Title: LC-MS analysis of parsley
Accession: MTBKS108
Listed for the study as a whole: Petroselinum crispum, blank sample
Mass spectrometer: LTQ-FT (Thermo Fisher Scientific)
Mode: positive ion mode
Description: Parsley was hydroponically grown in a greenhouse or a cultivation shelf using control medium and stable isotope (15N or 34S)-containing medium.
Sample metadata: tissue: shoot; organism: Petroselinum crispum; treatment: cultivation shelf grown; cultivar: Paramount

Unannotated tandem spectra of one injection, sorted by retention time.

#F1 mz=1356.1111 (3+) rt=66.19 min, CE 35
strong (>30%): 1198.2473 1247.5250 1796.7512
medium (5-30%): 1154.8567 1218.8232 1231.9437 1297.5208 1303.2832 1304.1444 1403.9923 1460.4708 1591.0829 1648.0139 1847.7556
weak (<5%): 1192.4536 1630.0052 1748.1830 1847.0726

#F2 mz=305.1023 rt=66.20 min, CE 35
strong (>30%): 202.9886
weak (<5%): 287.2762

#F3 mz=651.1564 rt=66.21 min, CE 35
strong (>30%): 271.0733 272.1804 519.1971
medium (5-30%): 520.1733 565.0761
weak (<5%): 313.1431 403.1306 433.1948 434.1205 475.1890 566.2009 633.3000 634.2928

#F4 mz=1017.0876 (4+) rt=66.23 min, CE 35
strong (>30%): 854.4392 855.3745 957.6805 999.2891 1063.5837 1268.8776
medium (5-30%): 308.2294 725.5098 765.6976 806.3568 836.5675 837.4750 888.3539 942.5096 998.5249 1076.8755 1082.5461 1155.3442

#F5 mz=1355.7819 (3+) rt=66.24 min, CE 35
strong (>30%): 1198.1846 1247.5320 1796.9547
medium (5-30%): 570.5125 1183.2773 1231.8943 1297.4784 1303.8156 1338.0923 1403.9628 1460.6101 1534.0984 1591.0463 1648.0132 1648.7297 1788.2875 1796.3351 1847.5052

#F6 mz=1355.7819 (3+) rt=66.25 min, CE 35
strong (>30%): 1198.4438 1232.1699 1247.5945 1796.9723 1797.7240
medium (5-30%): 1154.9448 1184.0099 1248.4248 1303.6180 1304.5100 1338.8411 1403.9711 1404.7266 1460.6815 1591.3281 1647.8876 1648.7366 1847.4778

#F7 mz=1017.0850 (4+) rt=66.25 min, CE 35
strong (>30%): 308.2016 765.6545 837.5592 851.3154 855.4493 878.9219 879.6575 970.9297 1063.9139 1120.6064 1155.2505 1156.5371 1183.9041 1247.5944 1269.7676
medium (5-30%): 737.6393 999.3942 1248.2781

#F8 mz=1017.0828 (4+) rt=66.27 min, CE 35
strong (>30%): 308.0792 854.4894 855.5980 878.6212 887.3773 888.7351 970.6396 999.2114 1063.6841 1155.7025 1303.8129
medium (5-30%): 687.3736 726.3938 837.5181 879.5214 880.2144 1119.9863 1183.2239

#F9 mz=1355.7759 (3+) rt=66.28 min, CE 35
strong (>30%): 1198.5239 1247.9988 1796.9755 1797.7633
medium (5-30%): 1183.4919 1197.8920 1219.6581 1232.3167 1247.2031 1303.5140 1304.4657 1404.0366 1460.6356 1591.3102 1647.9797 1648.8000 1796.3352 1847.3639

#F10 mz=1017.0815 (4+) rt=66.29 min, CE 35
strong (>30%): 855.3462 878.5250 879.1997 971.0482 971.7507 1063.6293 1155.3091 1156.2510 1184.0032 1247.7748
medium (5-30%): 308.0695 765.7605 851.2638 914.7725 999.4121 1120.3865 1212.4420 1304.3087

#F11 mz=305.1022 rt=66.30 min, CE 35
strong (>30%): 202.9596
weak (<5%): 287.1659

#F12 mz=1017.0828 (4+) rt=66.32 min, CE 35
strong (>30%): 308.3299 837.4315 854.3214 855.3469
medium (5-30%): 309.4492 479.4919 726.4044 850.9418 869.7012 887.4503 981.2935 998.4880 999.3560 1001.7612 1063.6943 1120.2539 1199.7858 1247.5670

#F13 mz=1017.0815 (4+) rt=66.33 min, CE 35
strong (>30%): 307.8852 854.3529 998.3596
medium (5-30%): 308.6446 461.3140 674.5881 707.9393 725.5319 750.3189 780.3704 794.8511 817.8407 818.5989 836.4814 837.4651 852.0095 887.0223 954.7197

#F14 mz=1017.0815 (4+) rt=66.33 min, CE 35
strong (>30%): 766.0881 855.4105 878.7667 879.7028 914.3929 971.1715 999.6141 1063.7567 1120.4423 1155.4480 1156.2371 1183.9417 1212.1045 1247.8650 1268.9237 1297.7577
medium (5-30%): 888.2284 1183.2166

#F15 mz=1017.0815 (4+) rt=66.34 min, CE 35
strong (>30%): 765.7083 851.3943 855.3824 879.0295 879.7896 970.9419 1063.7935 1064.6526 1120.6559 1155.7593 1269.3999
medium (5-30%): 308.0507 957.8777 971.6968 999.2745 1077.3727 1156.6323 1213.1687

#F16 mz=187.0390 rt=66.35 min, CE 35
strong (>30%): 143.0419
medium (5-30%): 115.0329 131.0560 159.0314

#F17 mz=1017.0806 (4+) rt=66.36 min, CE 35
strong (>30%): 308.0690 778.1295 878.7638 970.6986 999.4004 1063.6841 1120.2462 1120.8953 1147.0807 1154.7468 1155.6461 1156.3917 1198.0167 1247.7285
medium (5-30%): 842.7719 855.0609 914.4456 957.8673

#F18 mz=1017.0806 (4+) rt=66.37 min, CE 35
strong (>30%): 308.2478 854.2831 998.3081
medium (5-30%): 529.6136 707.3386 725.5847 793.2670 820.5385 836.5535 855.4938 869.6566 887.4493 888.1885 923.2770 959.3611 980.3593 1155.4557 1198.4817

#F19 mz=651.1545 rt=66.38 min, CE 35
strong (>30%): 271.0966 272.0994 519.1629 520.2191
medium (5-30%): 566.3470
weak (<5%): 313.0542 345.3140 403.2188 404.2351 433.1828 475.1428 476.2200 483.2209 565.2396 634.2070

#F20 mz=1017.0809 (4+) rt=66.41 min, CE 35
strong (>30%): 308.0538 854.4257 998.6250
medium (5-30%): 512.6049 689.8193 716.4785 725.3004 766.2523 836.3771 837.5962 839.6251 855.5205 888.2784 945.6727 959.7817 999.7866 1035.2792 1280.3958

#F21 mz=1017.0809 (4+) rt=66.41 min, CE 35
strong (>30%): 855.5951 878.8961 970.8986 998.5042 1063.7498 1147.1344 1155.9620 1183.4624 1247.3040 1247.9716
medium (5-30%): 687.0802 778.1732 870.4452 915.7854 1027.9116 1076.8213 1212.0627 1268.7471

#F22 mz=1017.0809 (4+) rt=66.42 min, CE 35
strong (>30%): 878.9816 970.8818 1063.5886 1155.3983 1156.3844 1183.3995 1268.7712
medium (5-30%): 765.8759 778.1358 851.0502 914.4841 971.7979 999.4752 1027.2932 1077.4434 1157.4854 1212.3386 1269.3906

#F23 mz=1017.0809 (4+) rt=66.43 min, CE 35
strong (>30%): 308.2300 707.6326 854.3914 998.3708
medium (5-30%): 590.5364 673.9368 726.7579 761.6453 836.8168 851.7667 865.3184 869.7938 876.0792 882.8077 941.3900 948.5012 999.7344 1000.6479

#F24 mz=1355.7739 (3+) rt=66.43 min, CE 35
strong (>30%): 1198.7424 1232.3473 1247.6042 1797.0426 1797.8035
medium (5-30%): 1183.8857 1198.0959 1248.4880 1304.3519 1338.7949 1404.1827 1460.7318 1461.4619 1534.7577 1591.4711 1648.0137 1648.7991 1847.9069

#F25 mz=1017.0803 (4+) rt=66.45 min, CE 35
strong (>30%): 765.7501 878.7510 970.9816 1063.6759 1155.6802 1247.6499 1268.9609
medium (5-30%): 778.4688 851.5343 855.4771 879.4700 998.5940 999.5470 1120.2522 1126.6458 1154.7725 1156.5671 1183.5743

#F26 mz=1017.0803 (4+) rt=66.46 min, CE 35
strong (>30%): 308.1087 707.4730 854.4454 887.7113 998.4100
medium (5-30%): 375.8965 590.4551 691.8767 772.4067 784.2169 801.4138 836.3719 869.6525 878.5869 927.2008 932.8245 1001.5134 1209.0901

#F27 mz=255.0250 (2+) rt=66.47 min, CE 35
strong (>30%): 234.4226
medium (5-30%): 130.1418 213.0424 214.0739 236.9542 242.6083
weak (<5%): 151.1322 194.9082 201.1249 209.1724 210.9686 227.0369 240.2364 243.2851

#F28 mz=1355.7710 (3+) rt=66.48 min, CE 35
strong (>30%): 1198.6641 1248.1573 1796.9734 1797.8250
medium (5-30%): 570.5428 1184.0920 1193.0083 1219.5861 1232.2782 1247.3101 1303.9828 1304.7544 1404.2533 1404.9292 1460.8992 1591.4117 1648.6744 1848.3909

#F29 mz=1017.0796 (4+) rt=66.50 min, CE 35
strong (>30%): 765.6388 879.2903 970.8499 1063.8582 1155.8076 1269.0641
medium (5-30%): 778.0967 878.6875 914.4264 957.5996 998.5327 1120.0592 1120.6770 1154.6174 1156.6473 1183.5597 1212.7598 1247.9675

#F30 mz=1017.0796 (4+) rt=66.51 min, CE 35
strong (>30%): 852.8324 854.4242 998.5354
medium (5-30%): 308.2680 358.3437 734.1365 818.3104 836.4462 858.7677 923.0693 941.8955 955.6178 956.4865 1000.6976 1022.0721 1083.7677 1156.1182 1230.2429

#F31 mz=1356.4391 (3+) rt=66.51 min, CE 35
strong (>30%): 1198.3588 1247.7183 1797.0577
medium (5-30%): 1183.4685 1231.9758 1297.3390 1303.5543 1304.3704 1404.1522 1460.6400 1591.2341 1648.2339 1796.3972 1847.3883
weak (<5%): 570.5068 1155.3406 1219.3352 1748.3978

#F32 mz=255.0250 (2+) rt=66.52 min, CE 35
strong (>30%): 234.4170
medium (5-30%): 130.1175 214.0991 237.1299 242.2966 243.0633
weak (<5%): 185.2448 197.9781 199.1154 209.2725 211.0316 213.2634 219.2497 223.2327 226.6106 227.2169 236.1818 244.0387

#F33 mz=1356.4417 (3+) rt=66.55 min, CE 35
strong (>30%): 1198.3208 1247.5415 1796.4796 1797.1682
medium (5-30%): 570.5083 1154.8505 1183.4954 1192.4541 1218.7793 1232.0354 1303.5563 1304.4581 1404.0408 1460.7279 1534.0990 1648.2955 1788.2629 1847.4065

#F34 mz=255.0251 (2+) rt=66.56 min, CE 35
strong (>30%): 234.0101 234.6232
medium (5-30%): 130.0830 212.8772 213.9987 227.1906 237.1926 242.6749
weak (<5%): 76.9022 156.0552 182.9561 197.0321 199.1602 205.3867 231.8210 236.2877 240.2871 243.5346

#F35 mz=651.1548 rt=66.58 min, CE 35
strong (>30%): 271.0612 519.1427
medium (5-30%): 565.1866
weak (<5%): 403.2271 433.1885 475.1030 501.1406 632.6135 633.4410

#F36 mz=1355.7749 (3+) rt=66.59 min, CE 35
strong (>30%): 1198.4062 1247.5684 1796.5160 1797.2289
medium (5-30%): 1183.4796 1192.3772 1218.9763 1232.1565 1303.6233 1304.4370 1338.1519 1404.6318 1460.8563 1534.2560 1591.3256 1647.9579 1648.6638 1847.3531

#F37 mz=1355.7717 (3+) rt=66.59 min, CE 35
strong (>30%): 1198.1636 1247.2761 1796.7922
medium (5-30%): 570.6044 1183.3120 1192.4946 1219.0836 1231.8911 1247.9017 1297.2533 1304.1224 1338.0488 1403.8246 1460.5817 1534.2626 1647.9498 1797.8942 1847.0798

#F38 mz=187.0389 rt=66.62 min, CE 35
strong (>30%): 143.0171
medium (5-30%): 114.9140 130.9961 159.0387
weak (<5%): 158.0231

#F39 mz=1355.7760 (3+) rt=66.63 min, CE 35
strong (>30%): 1198.4985 1247.7378 1797.2242
medium (5-30%): 1183.5436 1231.9211 1232.6256 1303.4302 1304.2087 1404.1577 1460.7427 1534.3358 1591.2014 1648.2908 1649.1100 1796.3469 1847.4373
weak (<5%): 1297.7767 1461.4413

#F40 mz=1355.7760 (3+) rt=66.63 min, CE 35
strong (>30%): 1198.2623 1247.4398 1796.8264
medium (5-30%): 1183.2863 1192.3452 1218.8250 1231.8596 1297.4608 1303.9659 1338.0166 1403.7772 1404.4935 1460.5139 1591.1418 1647.9957 1648.6246 1704.5658 1847.3215

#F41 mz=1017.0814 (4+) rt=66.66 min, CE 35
strong (>30%): 850.7365 854.4634 868.6559 1001.9174 1155.7930 1183.1638
medium (5-30%): 677.6407 689.4610 785.3779 855.5234 887.5287 908.1785 998.3527 999.3671 1034.8674 1259.5820 1363.3936 1407.2634

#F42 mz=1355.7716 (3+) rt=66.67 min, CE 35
strong (>30%): 1198.4780 1797.3488
medium (5-30%): 570.4990 1183.3931 1192.5748 1219.0059 1232.1932 1247.2772 1248.0422 1303.4971 1304.4724 1404.1815 1460.8348 1534.7169 1591.7238 1648.0098 1648.8549 1796.4923

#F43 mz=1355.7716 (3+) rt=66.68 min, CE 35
strong (>30%): 1198.1952 1247.4204 1796.5897 1797.3064
medium (5-30%): 1183.3649 1192.2998 1219.0037 1231.8984 1297.3164 1304.0190 1338.1431 1403.9310 1460.5219 1534.0834 1591.0211 1648.0558 1704.5472 1847.0863

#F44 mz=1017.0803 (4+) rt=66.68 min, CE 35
strong (>30%): 765.5403 957.6460 971.0066 971.6599 1064.4061 1120.0463 1156.0927 1156.7953 1184.1411 1248.0076 1268.9730
medium (5-30%): 766.3137 878.7118 879.5836 958.3350 1077.4066 1155.0054 1219.5004

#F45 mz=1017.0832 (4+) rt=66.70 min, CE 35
strong (>30%): 611.0835 702.2991 765.5948 778.0252 962.5431 983.6902 987.2539 998.4353 999.5878 1000.7230 1027.2017 1155.2352 1212.6711 1247.2606 1268.8218
medium (5-30%): 976.4958 988.0505 1539.5217

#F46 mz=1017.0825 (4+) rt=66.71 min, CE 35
strong (>30%): 851.3389 879.2501 970.8645 971.6852 999.2865 1063.7241 1155.5005 1156.1716 1156.8533 1183.9690 1247.8479 1269.0570
medium (5-30%): 878.4591 915.0265 1064.5728 1120.5648 1121.2336 1154.8737

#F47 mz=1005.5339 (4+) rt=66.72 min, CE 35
strong (>30%): 428.4877 492.4184 647.3483 699.4239 843.6721 930.7235 935.5498 948.2740 950.6394 992.0188 1078.1960 1088.3845 1222.7095 1325.0853 1363.2040 1369.2794 1425.6725 1665.9994

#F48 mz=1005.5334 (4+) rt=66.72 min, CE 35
strong (>30%): 695.6951 825.5165 844.9115 878.7195 879.5071 892.4763 917.5952 966.8567 983.1501 987.3561
medium (5-30%): 500.1299 641.2776 745.4135 771.2172 918.3319 973.3652

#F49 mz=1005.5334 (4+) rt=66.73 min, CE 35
strong (>30%): 872.4875 930.9298 946.7466 1078.5247 1080.5109 1214.6799 1215.3673
medium (5-30%): 586.5566 632.9853 812.8252 824.8655 913.2736 994.8019 1066.7991 1079.3005 1129.9097 1369.2460 1391.1636

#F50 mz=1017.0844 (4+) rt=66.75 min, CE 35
strong (>30%): 851.0165 855.0935 914.3744 958.0745 970.5819 972.4769 1000.5365 1064.7108 1155.6794 1183.2954 1332.5571 1344.6301
medium (5-30%): 583.5635 765.6299 839.2393 983.7085 1063.7877 1119.9911

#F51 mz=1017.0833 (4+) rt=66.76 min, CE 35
strong (>30%): 818.4409 854.4713 958.5782 984.7679 998.5977 1000.6125 1119.7974 1190.1193 1343.8097
medium (5-30%): 308.1202 401.2862 862.7604 922.5717 976.9998 980.2686 1094.8689 1267.1007 1281.9651

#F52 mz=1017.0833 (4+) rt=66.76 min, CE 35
strong (>30%): 855.4757 878.6647 914.2993 971.1932 1063.7578 1120.5393 1155.1978 1156.2402
medium (5-30%): 474.3136 822.2587 879.2853 888.5397 969.2683 995.3987 999.4629 1079.9930 1247.9033 1269.1223

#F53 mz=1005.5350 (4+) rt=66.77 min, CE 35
strong (>30%): 377.5190 787.4990 825.6259 843.1542 897.4557 920.5151 959.7209 975.7028 988.6323 1080.3840 1093.0188 1169.1379 1214.5906 1221.8965 1404.9810 1510.7836 1794.1581
medium (5-30%): 987.5725

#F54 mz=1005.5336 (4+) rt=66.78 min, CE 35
strong (>30%): 922.3470 987.6135 1080.1516 1129.9152 1186.4315 1214.9044 1264.2129 1369.2046
medium (5-30%): 583.0940 843.4126 872.9427 913.3573 930.7057 976.2310 1166.1667 1167.5452 1282.4426 1426.3250

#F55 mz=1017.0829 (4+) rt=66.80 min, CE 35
strong (>30%): 308.2750 836.3462 854.4445 887.3746 987.6376 996.2444 998.6447 1313.0074
medium (5-30%): 392.2180 649.9344 692.3287 704.3169 818.1969 851.4895 910.6884 1000.7336 1210.5271 1217.6680

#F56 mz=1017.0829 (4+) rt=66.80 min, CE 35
strong (>30%): 786.6552 914.1935 936.3325 970.7700 997.9977 998.6774 1063.7413 1076.8418 1119.9829 1155.0842 1155.8831 1183.4126 1192.3608 1212.7292 1248.2661
medium (5-30%): 851.1429 989.5245 1539.8407

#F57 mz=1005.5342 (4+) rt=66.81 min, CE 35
strong (>30%): 484.9416 791.6892 842.4858 843.3105 889.0205 902.4829 910.2052 927.4421 939.0812 948.1664 961.4222 1033.5985 1078.4041 1095.8442 1101.1362 1124.5068 1264.7721 1353.7421

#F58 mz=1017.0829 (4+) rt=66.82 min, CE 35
strong (>30%): 765.9317 851.4075 878.7430 880.0219 971.1243 999.6615 1064.0266 1120.5604 1155.3052 1156.0060 1156.6614 1183.6426 1185.0461 1198.9114 1247.5520 1248.1700 1268.8242
medium (5-30%): 914.0576

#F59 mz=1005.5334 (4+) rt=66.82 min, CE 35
strong (>30%): 612.9587 628.3050 689.2361 917.3308 927.0015 958.0490 961.5989 975.6323 979.6033 987.2441 997.2581 1052.1112 1053.1499 1279.5289 1283.5093 1405.1647
medium (5-30%): 716.5061 843.4841

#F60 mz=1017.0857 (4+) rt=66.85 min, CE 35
strong (>30%): 991.0946 998.5708 1000.4988
medium (5-30%): 461.6569 820.3932 837.6373 854.6232 864.6843 869.1782 898.2467 929.5774 953.8491 972.7529 1074.5981 1093.8525 1346.9683 1388.9843 1530.8464

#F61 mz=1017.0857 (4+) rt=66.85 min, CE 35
strong (>30%): 914.3688 970.8352 1063.4840 1120.2030 1155.8293 1269.1823
medium (5-30%): 765.5280 778.4058 814.5178 851.3378 879.3224 957.4802 998.6255 1064.2029 1183.4031 1198.5587 1247.1251 1247.8855

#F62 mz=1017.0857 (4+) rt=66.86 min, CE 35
strong (>30%): 765.5339 878.6566 970.9734 1063.7615 1120.0679 1155.5850 1156.2079 1183.9403 1269.0240
medium (5-30%): 766.2308 778.2610 879.3406 914.7590 1154.9594 1156.8247 1198.4685 1247.4727 1297.7609

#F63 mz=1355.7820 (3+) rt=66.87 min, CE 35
strong (>30%): 1198.5061 1247.5538 1797.3322
medium (5-30%): 570.5096 1183.5391 1218.7876 1219.5221 1232.1078 1248.4106 1303.7239 1304.5168 1404.1028 1460.4243 1591.3125 1647.9244 1648.7312 1796.5082 1847.9960

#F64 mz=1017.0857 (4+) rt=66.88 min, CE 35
strong (>30%): 836.3053 998.4851
medium (5-30%): 590.3905 736.9258 844.9574 854.3988 870.6708 947.7451 957.2545 966.4888 978.8945 980.3667 987.4465 995.7749 1000.3375 1000.9619 1132.3066 1229.8196

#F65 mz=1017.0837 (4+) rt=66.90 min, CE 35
strong (>30%): 765.7523 777.9471 815.6552 851.0168 878.4377 879.1276 914.3639 971.1892 1063.4738 1064.0745 1120.4491 1154.9385 1155.8352 1156.6169 1183.6409 1247.5547 1268.9926
medium (5-30%): 1212.6354

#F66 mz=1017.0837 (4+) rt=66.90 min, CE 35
strong (>30%): 854.5682 987.5151 998.5485 1000.5386 1003.9387
medium (5-30%): 308.1245 609.8982 768.2445 818.2507 836.5438 876.9845 892.4294 971.7737 978.2045 999.3044 1109.4363 1141.3480 1492.7634

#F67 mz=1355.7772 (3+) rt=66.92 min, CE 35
strong (>30%): 1198.6892 1247.6318 1797.5450
medium (5-30%): 1183.6185 1197.9900 1219.5046 1231.9922 1232.6116 1248.5466 1304.0974 1338.7467 1404.4623 1460.8163 1534.3441 1591.3918 1648.8558 1796.5834 1848.2760

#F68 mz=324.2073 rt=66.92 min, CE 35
strong (>30%): 268.1570
weak (<5%): 212.1069 305.3653 306.1891

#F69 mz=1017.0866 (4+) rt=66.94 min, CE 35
strong (>30%): 879.0453 970.9425 999.2954 1063.5608 1064.2198 1120.4340 1155.0999 1156.1447 1183.8289 1212.6543 1268.9409
medium (5-30%): 879.8732 914.2166 914.8381 971.6735 1077.1626 1247.4630 1248.1375

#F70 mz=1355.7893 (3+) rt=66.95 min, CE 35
strong (>30%): 1198.3562 1247.4950 1797.0531
medium (5-30%): 570.4693 1183.2598 1192.5364 1219.0442 1232.0549 1303.7673 1338.1317 1404.0803 1460.5922 1534.2434 1591.2057 1648.2101 1748.3684 1796.2323 1847.5754

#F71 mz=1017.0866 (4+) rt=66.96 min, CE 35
strong (>30%): 854.6438 998.4021
medium (5-30%): 308.1646 557.9402 571.9598 595.3403 637.6154 639.7622 725.4139 761.3407 851.6000 869.5151 887.0789 1000.3967 1172.9518 1265.9392 1346.2727 1596.3596

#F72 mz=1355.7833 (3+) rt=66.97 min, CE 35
strong (>30%): 1198.2200 1247.3080 1796.6023
medium (5-30%): 1218.7872 1231.7991 1269.6708 1303.8613 1328.5474 1339.7120 1403.9666 1460.3973 1533.9362 1591.1730 1648.0157 1847.1276
weak (<5%): 570.6411 1183.1927 1186.0447

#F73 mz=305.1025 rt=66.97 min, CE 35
strong (>30%): 203.0197
weak (<5%): 287.2763

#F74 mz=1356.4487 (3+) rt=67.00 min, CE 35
strong (>30%): 1198.3618 1247.4946 1797.0735
medium (5-30%): 570.5547 1183.3853 1192.4998 1218.9482 1232.0527 1403.7981 1404.4393 1460.7292 1534.2645 1648.2777 1796.3176 1847.7771
weak (<5%): 1303.8113 1304.5415 1591.5077
